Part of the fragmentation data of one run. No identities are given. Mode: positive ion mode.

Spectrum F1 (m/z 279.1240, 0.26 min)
105.070 28
119.085 31
133.101 33
145.102 35
149.024 100
159.080 26
159.117 30
161.096 25
173.097 43
187.112 31
191.107 27
205.123 27
215.107 40
219.138 25
233.117 58
233.153 33
261.113 50
261.148 48

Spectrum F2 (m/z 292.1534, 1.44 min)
95.049 3
99.044 2
111.044 2
113.060 2
139.075 2
175.076 2
183.066 2
193.049 2
193.086 2
211.060 4
221.081 2
229.071 2
239.091 3
257.065 4
257.102 3
274.106 4
274.148 4
292.155 100

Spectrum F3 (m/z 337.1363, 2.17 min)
85.028 2
99.044 2
246.102 2
247.109 2
259.111 2
273.123 4
274.106 3
275.140 3
277.119 3
291.134 5
301.118 12
302.100 2
305.115 2
319.093 3
319.129 37
319.165 3
320.117 4
337.141 100

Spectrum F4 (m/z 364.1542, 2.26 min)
95.049 4
111.044 4
112.076 3
138.055 5
138.091 5
237.075 3
265.071 3
265.107 3
266.175 100
283.082 6
283.117 4
293.102 5
311.076 5
311.113 6
329.088 4
329.119 4
346.134 6
347.125 4

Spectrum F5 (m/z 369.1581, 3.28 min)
189.091 36
199.112 37
203.107 37
217.123 38
227.107 47
231.101 51
241.122 42
245.117 50
259.133 46
273.113 40
287.128 66
305.105 37
305.140 57
315.123 39
333.135 71
334.133 78
351.146 76
352.143 100

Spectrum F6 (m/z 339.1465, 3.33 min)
109.065 48
145.102 56
157.101 48
159.117 52
161.097 44
173.096 50
187.112 75
201.091 46
215.107 65
229.122 68
233.116 51
243.101 44
257.117 71
275.129 94
293.142 47
303.124 86
321.138 100
322.131 71

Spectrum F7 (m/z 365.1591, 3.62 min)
93.070 40
109.065 47
119.086 40
157.101 53
171.117 46
199.112 44
213.128 42
241.123 58
255.138 52
259.132 41
283.133 53
287.129 39
301.145 92
319.156 49
329.140 67
333.144 47
347.152 100
348.146 47

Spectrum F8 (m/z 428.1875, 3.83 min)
283.134 22
287.129 27
301.145 33
315.124 28
319.155 21
329.139 50
329.176 25
333.134 34
347.150 65
351.145 23
357.134 25
357.171 24
365.161 41
375.145 68
375.183 32
393.156 100
393.194 23
411.165 53

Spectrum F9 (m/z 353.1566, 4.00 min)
109.065 51
119.086 54
157.101 48
159.117 54
161.096 51
187.112 65
215.107 56
229.123 77
243.138 68
257.117 50
271.133 73
275.128 60
289.144 89
317.139 87
318.140 51
335.150 100
336.151 81
353.154 70

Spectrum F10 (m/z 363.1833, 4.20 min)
99.044 87
109.065 51
157.101 52
171.117 59
237.161 66
241.122 58
255.139 58
273.149 52
283.169 56
287.129 51
301.144 78
301.180 54
319.155 56
329.138 78
329.175 79
347.150 100
347.186 81
348.147 52

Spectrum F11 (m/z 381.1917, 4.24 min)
87.044 44
107.086 54
109.065 46
119.086 44
229.123 46
257.154 45
285.149 44
299.164 62
317.139 61
317.175 60
327.159 46
345.170 90
346.172 60
363.143 50
363.181 100
364.146 51
364.182 72
381.195 65

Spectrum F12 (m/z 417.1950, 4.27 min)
93.070 36
95.049 52
95.086 40
105.070 47
107.086 42
109.065 51
109.101 36
119.086 44
121.101 36
133.101 43
135.080 44
145.101 38
157.101 42
161.096 38
253.141 44
364.187 38
382.155 43
417.194 100

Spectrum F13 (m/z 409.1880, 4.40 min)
107.086 87
109.065 68
109.101 54
119.086 67
123.080 60
135.080 54
145.102 54
161.096 58
285.149 71
313.143 70
327.159 61
331.155 63
345.170 63
373.161 79
374.163 75
391.172 100
392.177 76
409.185 81

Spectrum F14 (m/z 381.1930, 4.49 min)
107.086 16
121.101 19
165.091 17
171.117 16
187.112 17
217.123 16
257.154 23
285.149 19
299.164 18
303.159 28
317.175 26
328.162 17
335.186 17
345.170 27
346.173 27
363.181 36
364.183 26
381.190 100

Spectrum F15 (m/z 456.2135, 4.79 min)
99.044 64
107.086 41
119.086 39
123.081 39
131.070 100
133.101 43
315.161 40
357.170 41
361.166 50
375.179 87
389.156 52
393.193 59
403.168 62
403.221 62
407.169 49
421.181 100
421.229 46
439.197 44

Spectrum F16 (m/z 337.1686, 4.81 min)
81.070 45
95.086 45
107.086 48
109.065 42
119.086 42
121.101 47
133.101 47
159.117 42
175.112 48
235.133 42
259.133 51
273.149 54
277.141 44
291.159 42
301.180 54
319.153 100
319.191 61
337.164 94

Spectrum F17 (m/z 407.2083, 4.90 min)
81.070 48
93.070 46
95.086 43
107.085 49
109.065 42
119.086 50
121.101 39
133.101 41
135.080 44
145.101 48
157.101 39
159.117 43
325.181 39
343.191 42
371.186 48
372.189 41
389.197 66
407.207 100

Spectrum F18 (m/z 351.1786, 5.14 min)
81.070 55
95.086 73
107.086 82
109.065 55
109.101 60
119.086 65
121.101 62
123.080 60
133.101 74
145.101 68
273.149 57
287.164 74
315.159 54
315.196 62
333.170 96
333.207 100
334.173 82
351.180 74

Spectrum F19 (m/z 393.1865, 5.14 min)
81.070 48
93.070 53
105.070 41
107.086 64
109.065 59
119.086 46
121.101 48
123.080 50
133.101 50
135.080 56
145.101 54
157.101 49
347.186 65
357.208 47
375.176 60
375.221 54
376.179 41
393.185 100

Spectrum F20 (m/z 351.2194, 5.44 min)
81.070 69
93.070 71
95.086 99
107.086 100
109.065 65
109.101 87
119.086 80
121.101 82
123.081 63
133.101 63
135.080 65
145.101 66
171.117 53
197.096 78
315.196 64
333.169 54
333.206 100
351.216 89

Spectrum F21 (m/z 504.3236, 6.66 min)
291.078 21
347.141 34
403.204 100
459.266 48

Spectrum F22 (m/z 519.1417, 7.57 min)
78.060 2
91.057 20
138.033 2
149.045 18
167.056 35
178.123 2
221.085 4
223.064 6
225.043 5
239.096 6
281.051 10
283.030 13
299.028 5
299.062 100
344.977 21
359.029 8
415.038 10

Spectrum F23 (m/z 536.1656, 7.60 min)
91.057 14
149.045 19
167.055 28
221.084 4
223.064 5
225.043 5
239.095 8
281.051 15
283.030 6
297.083 1
299.062 100
341.018 1
344.976 17
359.028 9
415.037 14
503.107 5

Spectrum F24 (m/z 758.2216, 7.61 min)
91.057 34
149.045 17
167.056 33
221.084 5
225.043 19
227.023 3
239.095 25
281.052 10
285.010 9
299.062 100
324.987 3
342.996 5
344.976 16
355.070 14
359.029 38
415.038 15
429.090 16
503.106 7

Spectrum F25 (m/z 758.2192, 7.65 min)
91.057 43
149.045 20
167.056 38
221.085 11
225.043 24
227.023 3
239.095 27
281.052 12
283.031 5
285.010 11
299.062 100
324.986 3
344.977 18
355.070 13
359.029 42
415.037 15
429.089 10
503.110 6

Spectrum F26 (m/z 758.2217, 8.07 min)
91.057 45
149.045 22
167.056 39
221.085 10
225.043 27
239.096 30
281.052 11
283.031 5
285.010 10
299.062 100
341.019 4
343.000 4
344.976 17
355.071 17
359.029 49
415.036 13
429.091 12
503.109 7

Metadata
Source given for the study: environmental samples
MS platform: Q Exactive
Preparation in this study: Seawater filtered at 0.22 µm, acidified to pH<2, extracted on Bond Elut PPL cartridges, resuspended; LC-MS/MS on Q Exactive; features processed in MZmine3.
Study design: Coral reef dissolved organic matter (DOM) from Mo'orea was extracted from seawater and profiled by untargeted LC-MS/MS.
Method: Q Exactive LC-MS/MS, PPL extract
Setting: coral reef, Mo'orea
Material: seawater DOM (PPL extract)
Project: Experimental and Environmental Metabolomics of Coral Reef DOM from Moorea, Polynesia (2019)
